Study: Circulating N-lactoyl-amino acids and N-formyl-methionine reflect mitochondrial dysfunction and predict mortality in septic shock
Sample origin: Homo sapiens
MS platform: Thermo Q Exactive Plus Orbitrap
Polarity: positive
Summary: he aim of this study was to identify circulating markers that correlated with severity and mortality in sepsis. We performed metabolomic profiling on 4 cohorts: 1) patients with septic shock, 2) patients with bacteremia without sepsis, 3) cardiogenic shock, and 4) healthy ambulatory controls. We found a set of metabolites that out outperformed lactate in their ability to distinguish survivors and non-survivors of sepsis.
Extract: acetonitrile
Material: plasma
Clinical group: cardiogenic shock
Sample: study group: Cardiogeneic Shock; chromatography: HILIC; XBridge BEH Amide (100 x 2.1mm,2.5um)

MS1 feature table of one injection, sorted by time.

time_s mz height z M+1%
273 216.032 4.9e4 - -
274 246.094 1.0e6 - -
274 243.183 8.1e5 - -
274 102.055 6.8e5 - -
274 350.120 3.4e5 - -
274 261.217 2.6e5 - -
274 200.128 2.6e5 - -
274 228.117 2.3e5 - -
274 87.026 2.1e5 - -
274 151.058 2.1e5 - -
274 262.068 1.4e5 - -
274 333.046 1.1e5 - -
274 146.027 8.7e4 - -
274 134.031 8.3e4 - -
274 106.107 5.5e4 - -
274 135.080 5.1e4 - -
275 224.113 3.2e5 - -
276 194.022 6.0e5 - -
276 104.118 2.0e5 - -
276 196.985 2.0e5 - -
276 529.128 1.5e5 - -
276 356.141 1.4e5 - -
276 508.149 1.1e5 - -
277 337.211 6.1e5 1 18
277 338.236 2.0e5 - -
277 563.350 1.9e5 1 52
277 104.091 1.4e5 - -
277 282.179 1.4e5 - -
277 335.217 1.2e5 - -
277 367.149 1.0e5 - -
279 273.121 1.1e6 - -
279 236.162 5.4e5 - -
279 249.180 2.9e5 - -
279 128.953 2.4e5 - -
279 222.183 2.2e5 - -
279 283.162 1.8e5 - -
279 315.105 1.4e5 - -
280 352.244 8.3e5 - -
280 328.138 6.6e5 1 21
280 247.201 5.2e5 1 19
280 334.159 2.7e5 - -
280 317.207 2.1e5 - -
280 220.021 1.8e5 - -
280 351.124 1.1e5 - -
280 107.967 8.3e4 - -
280 73.088 7.0e4 - -
280 212.091 6.8e4 - -
280 71.171 5.0e4 - -
281 281.198 4.4e5 2 29
281 258.144 1.2e5 - -
281 93.021 4.7e4 - -
282 118.098 2.7e5 - -
282 201.983 2.6e5 - -
282 129.102 1.7e5 - -
282 110.071 1.6e5 - -
282 490.989 1.2e5 - -
282 146.060 1.2e5 - -
283 105.104 1.0e6 - -
283 156.077 8.4e5 1 10
283 433.031 5.2e5 - -
283 178.086 3.7e5 - -
283 427.023 3.7e5 - -
283 118.105 3.1e5 - -
283 104.121 2.9e5 - -
283 132.044 2.1e5 - -
283 148.114 2.0e5 - -
283 616.069 1.2e5 - -
283 202.155 1.2e5 - -
283 242.003 7.3e4 - -
285 226.045 5.0e5 - -
285 177.134 3.1e5 - -
285 98.096 2.8e5 - -
285 243.984 1.6e5 - -
285 648.334 1.2e5 - -
285 185.004 8.7e4 - -
285 108.044 6.3e4 - -
286 95.049 1.1e6 1 5
286 251.196 4.0e5 1 12
286 638.051 1.3e5 - -
286 243.183 1.1e5 - -
286 94.065 9.6e4 - -
286 182.053 6.2e4 - -
286 644.382 4.9e4 - -
287 158.067 7.7e5 - -
287 228.010 6.7e5 - -
287 179.005 3.1e5 - -
287 799.109 3.0e5 1 38
287 307.026 2.9e5 - -
287 258.108 2.4e5 - -
287 126.066 2.2e5 - -
287 380.094 2.1e5 - -
287 164.070 1.1e5 - -
287 220.037 6.5e4 - -
287 306.029 6.5e4 - -
287 167.089 5.9e4 - -
287 217.107 5.6e4 - -
288 204.063 6.9e5 - -
288 348.068 6.7e5 1 32
288 104.113 6.2e5 - -
288 118.065 5.4e5 - -
288 104.114 4.0e5 - -
288 121.065 3.6e5 - -
288 183.078 3.2e5 - -
288 107.049 2.8e5 - -
288 201.159 2.2e5 - -
288 241.079 2.0e5 - -
288 137.060 1.8e5 - -
288 116.107 1.6e5 - -
288 168.044 1.4e5 - -
288 370.050 1.2e5 - -
288 281.030 1.1e5 - -
288 103.054 1.1e5 - -
288 413.083 1.1e5 - -
288 490.173 1.0e5 - -
288 109.065 9.8e4 - -
288 245.082 8.2e4 - -
288 206.028 7.6e4 - -
288 77.038 6.6e4 - -
288 141.041 6.5e4 - -
288 202.118 5.6e4 - -
288 148.039 5.6e4 - -
288 438.234 5.5e4 - -
288 343.113 5.2e4 - -
289 509.176 1.0e6 1 23
289 372.066 5.6e5 1 13
289 390.105 3.6e5 - -
289 408.073 2.7e5 1 24
289 246.095 2.4e5 - -
289 320.196 2.1e5 - -
289 245.947 2.0e5 - -
289 406.079 1.2e5 - -
289 187.108 1.1e5 - -
289 268.090 1.1e5 - -
289 205.057 9.8e4 - -
289 181.046 9.2e4 - -
289 219.097 8.3e4 - -
289 385.069 8.0e4 - -
289 550.193 7.7e4 - -
290 345.129 1.0e6 1 14
290 122.081 7.5e5 - -
290 196.023 6.3e5 - -
290 407.075 4.3e5 - -
290 328.102 4.3e5 1 15
290 201.984 2.4e5 - -
290 159.113 2.1e5 - -
290 90.091 1.3e5 - -
290 337.175 1.2e5 - -
290 223.965 8.8e4 - -
290 277.089 8.6e4 - -
290 144.009 8.0e4 - -
290 101.071 7.2e4 - -
290 115.069 5.0e4 - -
292 152.070 9.2e5 1 8
292 244.079 6.7e5 - -
292 110.060 6.5e5 - -
292 175.071 5.2e5 - -
292 386.155 4.7e5 - -
292 129.066 4.3e5 - -
292 72.083 2.9e5 - -
292 497.080 2.9e5 - -
292 169.058 2.7e5 - -
292 147.076 2.1e5 - -
292 136.043 1.8e5 - -
292 72.084 1.5e5 - -
292 645.349 1.5e5 1 40
292 475.191 1.5e5 - -
292 319.062 1.4e5 - -
292 96.081 1.3e5 - -
292 252.090 1.1e5 - -
292 307.095 9.4e4 - -
292 212.114 8.7e4 - -
292 113.060 7.9e4 - -
292 186.076 7.7e4 - -
292 115.050 6.9e4 - -
292 121.012 6.5e4 - -
292 810.598 6.1e4 - -
292 477.212 5.8e4 - -
292 192.024 5.5e4 - -
292 432.127 4.8e4 - -
293 119.083 9.9e5 - -
293 263.142 6.3e5 - -
293 315.104 6.1e5 1 17
293 188.103 5.4e5 - -
293 72.083 4.1e5 - -
293 72.079 4.1e5 - -
293 74.024 3.6e5 - -
293 119.092 3.1e5 - -
293 118.072 3.1e5 - -
293 118.101 2.5e5 - -
293 98.035 2.3e5 - -
293 115.061 2.0e5 - -
293 315.126 1.8e5 - -
293 155.081 1.7e5 - -
293 782.568 1.7e5 - -
293 222.079 1.5e5 - -
293 391.283 1.4e5 - -
293 485.162 1.3e5 - -
293 72.060 1.2e5 - -
293 222.097 1.2e5 - -
293 124.039 1.1e5 - -
